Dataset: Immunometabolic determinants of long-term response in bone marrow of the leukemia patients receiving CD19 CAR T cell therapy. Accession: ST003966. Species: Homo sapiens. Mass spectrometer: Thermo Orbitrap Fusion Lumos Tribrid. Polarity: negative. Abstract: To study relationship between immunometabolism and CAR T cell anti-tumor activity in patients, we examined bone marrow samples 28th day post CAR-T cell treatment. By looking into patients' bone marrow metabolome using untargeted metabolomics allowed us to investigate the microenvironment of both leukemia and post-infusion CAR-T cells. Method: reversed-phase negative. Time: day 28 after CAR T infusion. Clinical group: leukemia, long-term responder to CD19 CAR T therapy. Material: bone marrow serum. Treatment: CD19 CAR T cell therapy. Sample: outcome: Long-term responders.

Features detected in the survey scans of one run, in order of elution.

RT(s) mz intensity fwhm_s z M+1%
94 112.0150 4.3e5 2 - -
94 255.0006 2.8e5 7 - -
94 276.9824 1.9e5 7 - -
95 185.0569 6.0e5 3 - -
95 319.9099 5.5e5 5 - -
95 349.9886 2.4e5 5 - -
95 594.2624 2.0e5 3 - -
95 355.8866 1.6e5 5 - -
96 112.0151 4.8e5 5 - -
96 321.9069 3.5e5 5 - -
96 294.9699 3.2e5 6 - -
96 203.9664 2.7e5 6 - -
96 304.9734 2.7e5 6 - -
96 249.9720 2.3e5 6 - -
96 291.9667 1.9e5 6 - -
96 165.0405 1.8e5 9 - -
96 132.0382 1.7e5 6 - -
96 357.8836 1.6e5 5 - -
97 111.0088 1.2e6 4 - -
97 435.0612 1.2e6 5 1 13
97 439.9837 1.1e6 5 1 19
97 465.9905 1.1e6 5 1 20
97 430.9889 9.9e5 4 1 21
97 134.8947 9.3e5 6 - -
97 456.9960 8.9e5 5 1 23
97 330.9726 8.0e5 5 1 13
97 188.9801 6.4e5 6 - -
97 217.0268 6.2e5 6 - -
97 461.9656 6.0e5 5 1 26
97 452.9709 5.9e5 5 1 23
97 285.0142 5.1e5 6 - -
97 279.9079 4.8e5 5 - -
97 177.0344 4.5e5 5 - -
97 316.9522 4.5e5 6 1 11
97 457.0432 3.5e5 5 - -
97 487.9725 3.4e5 5 - -
97 305.0182 3.3e5 3 - -
97 324.9596 3.2e5 5 - -
97 136.8918 3.1e5 7 - -
97 361.9494 3.0e5 5 - -
97 314.9943 3.0e5 6 - -
97 320.9439 2.4e5 6 - -
97 176.0281 2.3e5 6 - -
97 453.0181 2.1e5 5 - -
97 487.9253 2.1e5 5 1 21
97 248.9784 2.1e5 6 - -
97 412.0731 1.9e5 5 - -
97 213.0016 1.8e5 6 - -
97 369.0601 1.8e5 2 - -
97 184.9549 1.8e5 6 - -
97 239.9433 1.8e5 6 - -
97 478.9777 1.6e5 5 - -
97 433.0181 1.6e5 5 - -
97 631.1135 1.6e5 5 - -
97 627.0887 1.6e5 4 - -
97 165.9873 1.5e5 6 - -
97 289.9369 7.8e5 6 - -
97 431.0361 6.5e5 5 - -
97 252.9470 4.1e5 5 - -
97 263.0322 3.1e5 6 - -
97 405.0291 2.9e5 4 - -
97 173.0092 2.8e5 6 - -
97 326.9474 2.2e5 5 - -
97 483.9474 2.1e5 5 - -
97 144.9235 1.9e5 7 - -
99 117.9286 5.8e5 7 1 9
99 420.0831 4.4e5 3 - -
99 466.0411 3.4e5 3 - -
99 129.0194 2.5e5 5 - -
99 133.0503 2.5e5 3 - -
99 451.0125 2.2e5 2 - -
99 420.0358 2.1e5 2 - -
99 398.1007 1.8e5 3 - -
99 486.9889 1.7e5 2 - -
99 311.0499 1.7e5 3 - -
99 432.0388 1.6e5 5 - -
99 185.9940 1.1e6 3 - -
99 279.0597 1.1e6 2 - -
99 371.0364 1.0e6 2 - -
99 289.0678 1.0e6 2 - -
99 196.0227 8.4e5 3 - -
99 469.0735 7.8e5 2 1 27
99 425.0055 6.6e5 3 1 23
99 346.0694 6.3e5 3 1 17
99 202.0485 3.7e5 4 - -
99 601.1101 3.4e5 2 - -
99 227.9606 3.4e5 3 - -
99 187.9911 3.2e5 3 - -
99 398.9810 2.9e5 4 - -
99 459.0453 2.8e5 2 - -
99 389.0497 2.8e5 2 - -
99 441.0811 2.7e5 2 - -
99 308.0059 2.7e5 2 - -
99 408.0265 2.6e5 2 - -
99 491.0567 2.4e5 2 - -
99 549.0782 2.4e5 2 - -
99 342.0441 2.4e5 2 - -
99 323.9763 2.4e5 3 - -
99 397.9974 2.3e5 2 - -
99 355.9869 2.1e5 4 - -
99 324.9893 2.1e5 3 - -
99 333.0944 2.1e5 2 - -
99 368.0514 2.1e5 3 - -
99 306.0107 2.0e5 3 - -
99 112.9786 1.9e5 7 - -
99 376.9989 1.9e5 3 - -
99 325.9967 1.7e5 3 - -
99 333.0089 1.7e5 2 - -
99 440.0421 1.7e5 2 - -
99 130.0395 1.7e5 3 - -
99 339.9612 1.6e5 2 - -
99 391.0440 1.6e5 3 - -
100 133.0506 5.8e5 3 - -
100 235.9681 5.3e5 3 - -
100 272.9577 2.1e5 4 - -
100 281.9734 1.9e5 3 - -
100 264.0102 1.7e5 3 - -
101 288.8770 7.0e5 2 - -
101 290.8740 6.0e5 2 - -
101 292.8711 2.1e5 4 - -
101 478.9228 4.5e5 2 - -
101 382.9402 3.5e5 2 - -
101 160.0616 3.0e5 3 - -
101 212.9109 2.2e5 6 - -
101 152.9782 2.1e5 5 - -
101 303.9136 1.7e5 5 - -
101 154.9739 1.6e5 5 - -
102 384.9355 6.7e5 3 - -
102 402.8989 5.1e5 3 1 12
102 266.9238 5.1e5 5 - -
102 538.8738 4.5e5 2 - -
102 351.8435 3.7e5 4 - -
102 180.9733 3.6e5 6 - -
102 334.9114 2.7e5 5 - -
102 353.8405 2.3e5 4 - -
102 410.9353 2.1e5 2 - -
102 520.9106 2.0e5 3 - -
102 145.9309 4.6e5 15 - -
102 190.9047 3.1e5 6 - -
102 132.9178 2.0e5 6 - -
102 309.9012 1.8e5 6 - -
102 231.8849 1.7e5 7 - -
103 217.8656 2.4e5 5 - -
103 248.9189 2.1e5 6 - -
103 239.9032 2.0e5 6 - -
103 188.9077 7.8e5 6 - -
103 205.8397 7.6e5 5 - -
103 207.8368 7.3e5 5 - -
103 174.9562 5.3e5 7 - -
103 225.8975 5.2e5 6 - -
103 196.9410 4.5e5 14 - -
103 197.9401 4.5e5 14 - -
103 114.9514 4.4e5 7 - -
103 215.8685 4.0e5 5 - -
103 277.8211 3.8e5 6 - -
103 219.8455 3.2e5 6 - -
103 125.8732 3.0e5 6 - -
103 190.9286 2.5e5 6 - -
103 142.9466 2.5e5 13 - -
103 209.8338 2.4e5 5 - -
103 206.9727 2.0e5 9 - -
103 127.8703 2.0e5 6 - -
103 283.8560 2.0e5 5 - -
103 315.8641 1.8e5 6 - -
103 227.8945 1.7e5 6 - -
103 333.8386 1.7e5 5 - -
103 154.9466 1.5e5 13 - -
104 162.8392 7.4e5 7 - -
104 170.9416 7.3e5 14 - -
104 160.8421 7.1e5 7 - -
104 172.9372 6.6e5 14 - -
104 207.9312 4.9e5 10 - -
104 200.9332 3.3e5 7 - -
104 199.9362 2.7e5 13 - -
104 221.8425 2.4e5 6 - -
104 146.9386 2.3e5 7 - -
104 160.9128 2.3e5 7 - -
104 164.9274 1.7e5 6 - -
104 202.9133 1.7e5 6 - -
105 255.8223 8.1e5 6 - -
105 257.8192 7.3e5 7 - -
105 259.8162 2.6e5 6 - -
106 189.0405 3.8e5 3 - -
106 352.0100 1.8e5 3 - -
106 315.0204 1.7e5 3 - -
106 331.9525 1.6e5 3 - -
106 179.0031 7.6e5 7 1 5
106 189.0319 6.3e5 7 - -
106 201.8021 4.4e5 10 - -
106 255.9381 4.1e5 7 - -
106 204.9968 2.8e5 7 - -
106 253.0930 2.8e5 3 - -
106 193.8157 2.3e5 10 - -
106 257.0193 2.2e5 4 - -
106 296.9647 2.0e5 7 - -
107 218.9484 9.2e5 6 - -
107 339.0786 4.3e5 6 - -
107 220.9454 4.2e5 6 - -
107 495.1080 2.6e5 2 - -
107 391.9903 2.4e5 6 1 26
107 230.9740 2.1e5 6 - -
107 384.9636 1.8e5 6 - -
107 517.0898 1.6e5 2 - -
108 462.0238 5.7e5 4 1 26
108 279.8907 3.2e5 5 - -
108 361.0134 3.0e5 5 1 14
108 323.0370 1.8e5 5 - -
108 335.0536 1.6e5 5 - -
108 220.9695 1.2e6 5 1 8
108 102.0276 1.0e6 4 - -
108 440.0417 8.8e5 4 1 16
108 297.0150 6.5e5 4 - -
108 239.9437 6.2e5 5 - -
108 331.9845 6.2e5 4 - -
108 471.0394 6.0e5 4 1 20
108 303.0268 5.7e5 4 - -
108 267.0542 5.7e5 4 - -
108 479.9870 5.7e5 4 1 28
108 409.1122 5.5e5 4 - -
108 403.0951 5.4e5 4 1 12
108 304.0276 4.6e5 4 - -
108 281.0431 4.4e5 5 - -
108 203.9669 4.3e5 5 - -
108 353.9665 4.1e5 5 - -
108 294.0125 3.3e5 4 - -
108 299.0161 3.2e5 4 - -
108 489.0028 3.1e5 4 1 30
108 370.0081 2.4e5 4 - -
108 241.9408 2.3e5 4 - -
108 409.0649 2.3e5 2 - -
108 333.9815 2.2e5 4 - -
108 281.0521 2.1e5 4 - -
108 510.9847 2.1e5 4 - -
108 431.0468 2.0e5 4 - -
108 235.0373 1.9e5 4 - -
108 320.9981 1.9e5 5 - -
108 624.0211 1.8e5 2 - -
109 202.9779 1.1e6 5 - -
109 240.9939 9.6e5 6 1 5
109 309.0422 5.8e5 5 1 10
109 264.0718 4.3e5 3 - -
109 260.9622 4.1e5 6 1 11
109 119.0321 3.9e5 3 - -
109 200.9824 3.9e5 4 - -
109 271.9233 3.8e5 5 - -
109 318.9976 3.8e5 4 - -
109 280.9390 3.7e5 5 - -
109 153.8687 2.9e5 16 - -
109 249.9034 2.8e5 6 - -
109 226.9819 2.7e5 5 - -
109 326.0095 2.3e5 4 - -
109 262.9757 2.2e5 6 - -
109 295.0016 2.2e5 3 - -
109 278.9595 2.1e5 6 - -
109 325.0104 2.1e5 5 - -
109 493.0216 1.9e5 4 - -
109 155.8658 1.9e5 16 - -
109 304.0173 1.7e5 3 - -
109 243.9140 1.6e5 5 - -
109 646.0034 1.5e5 4 1 41
109 210.9404 4.0e5 7 - -
109 227.9811 3.1e5 6 1 17
109 261.0530 2.4e5 3 - -
109 143.0264 2.2e5 7 - -
110 117.0194 1.0e6 3 1 11
110 302.9212 2.0e5 6 - -
110 211.0139 3.9e5 4 - -
111 314.0666 7.5e5 4 1 12
112 289.9821 4.4e5 4 1 9
112 273.9968 3.0e5 4 - -
112 173.0092 2.3e5 6 - -
112 258.0263 2.2e5 4 - -
112 238.0201 2.2e5 4 - -
112 256.0308 1.9e5 4 - -
112 276.0175 1.9e5 4 - -
112 275.0098 1.7e5 4 - -
112 292.9261 1.7e5 3 - -
112 352.0129 1.6e5 3 - -
112 282.0302 1.6e5 4 - -
112 283.0294 1.6e5 3 - -
114 117.9287 4.9e5 73 - -
114 134.8947 4.1e5 14 - -
114 115.9207 3.3e5 45 1 10
114 154.9188 1.7e5 20 - -
114 255.8223 1.2e6 12 - -
114 257.8192 1.2e6 12 - -
114 160.8422 9.5e5 13 1 3
114 188.9077 7.2e5 13 - -
114 157.8631 4.4e5 13 - -
114 132.9178 1.9e5 131 - -
115 259.8162 3.9e5 12 - -
115 164.8362 2.9e5 13 - -
115 159.8602 2.7e5 14 - -
115 179.8412 1.9e5 9 - -
115 160.9128 1.9e5 13 - -
116 190.9047 2.9e5 12 - -
117 215.8685 8.2e5 9 - -
117 225.8974 6.0e5 12 - -
117 217.8656 5.1e5 9 - -
117 125.8732 4.7e5 11 - -
117 241.8827 4.1e5 11 - -
117 221.8425 4.0e5 10 - -
117 127.8703 3.4e5 11 - -
117 315.8641 2.8e5 12 - -
117 229.8743 2.2e5 10 - -
117 227.8945 1.9e5 11 - -
117 278.8741 1.8e5 11 1 23
117 161.8500 1.6e5 8 - -
117 163.8470 1.6e5 8 - -
117 204.8928 8.1e5 11 - -
117 219.8455 5.8e5 10 - -
117 135.9021 2.4e5 105 - -
117 265.8509 2.1e5 9 - -
119 272.8802 2.2e5 10 - -
119 190.8885 1.7e5 235 - -
120 130.0510 5.8e5 4 1 6
120 100.9336 2.2e5 72 - -
120 260.0234 7.5e5 6 1 9
120 162.8936 2.5e5 230 - -
120 164.9476 2.1e5 31 - -
120 156.8950 1.5e5 208 - -
121 227.9050 5.6e5 4 - -
121 229.9020 3.4e5 4 - -
121 210.9727 3.2e5 4 - -
121 196.8853 2.1e5 30 - -
121 224.0790 2.1e5 4 - -
121 159.8940 1.5e5 224 - -
121 247.9626 3.1e5 4 - -
121 171.0276 2.1e5 4 - -
121 185.9627 2.0e5 4 - -
121 237.9336 1.7e5 3 - -
122 216.9094 1.6e5 20 - -
123 326.9719 1.8e5 7 - -
123 290.9291 1.6e5 6 - -
123 273.9968 5.8e5 5 1 12
123 379.0510 2.1e5 4 1 16
123 255.9601 1.9e5 4 - -
123 292.9261 1.6e5 6 - -
124 289.9820 1.1e6 5 1 8
124 258.0263 6.6e5 5 1 6
124 256.0307 6.1e5 5 - -
124 369.1147 5.9e5 4 1 18
124 412.0613 5.7e5 4 1 16
124 276.0175 5.1e5 5 1 9
124 282.0302 4.4e5 5 - -
124 130.0873 4.1e5 4 - -
124 334.0082 3.7e5 5 1 18
124 406.1049 3.5e5 4 1 20
124 357.9695 2.8e5 6 1 13
124 361.1063 2.0e5 4 - -
124 231.0200 1.9e5 4 - -
124 265.9888 1.9e5 5 - -
124 238.0201 4.9e5 5 - -
124 360.0991 4.3e5 4 - -
124 283.0294 4.2e5 5 - -
124 352.0131 3.8e5 5 1 15
124 123.9464 2.3e5 7 - -
124 363.1074 1.8e5 4 - -
124 491.1939 1.5e5 3 - -
125 275.0098 3.6e5 5 - -
128 215.8685 7.9e5 30 - -
128 219.8456 5.1e5 110 - -
128 217.8656 5.0e5 30 - -
128 160.8928 1.6e5 222 - -
129 255.8223 6.7e5 51 - -
129 221.8426 3.3e5 90 - -
129 265.8510 2.1e5 30 - -
129 205.8398 1.1e6 28 - -
129 207.8368 1.1e6 28 - -
129 199.8050 7.0e5 23 - -
129 257.8193 6.8e5 51 - -
129 209.8338 3.6e5 28 - -
129 144.9235 2.0e5 87 - -
129 272.8803 1.7e5 24 - -
129 201.8020 1.7e5 16 - -
130 225.8974 6.2e5 114 - -
132 222.9918 2.4e5 5 - -
134 161.0457 2.3e5 141 - -
135 267.0735 4.0e5 5 1 14
136 227.9050 3.5e5 4 - -
136 210.9727 3.4e5 4 - -
136 247.9626 2.8e5 4 - -
136 171.0276 1.7e5 4 - -
136 229.9020 2.6e5 4 - -
136 259.8162 2.4e5 51 - -
136 224.8614 1.7e5 114 - -
139 188.9077 7.0e5 119 - -
139 352.8540 2.0e5 115 - -
146 227.8945 1.8e5 118 - -
147 229.8744 2.4e5 120 - -
152 190.9047 2.7e5 120 - -
152 219.0776 2.5e5 4 1 11
156 210.9728 8.7e5 6 1 3
156 171.0276 5.7e5 5 1 5
156 103.0401 3.1e5 5 - -
156 247.9626 3.1e5 5 - -
156 284.9732 2.9e5 5 1 10
156 227.9050 2.6e5 5 - -
156 232.9981 2.0e5 6 - -
156 160.9988 1.7e5 6 - -
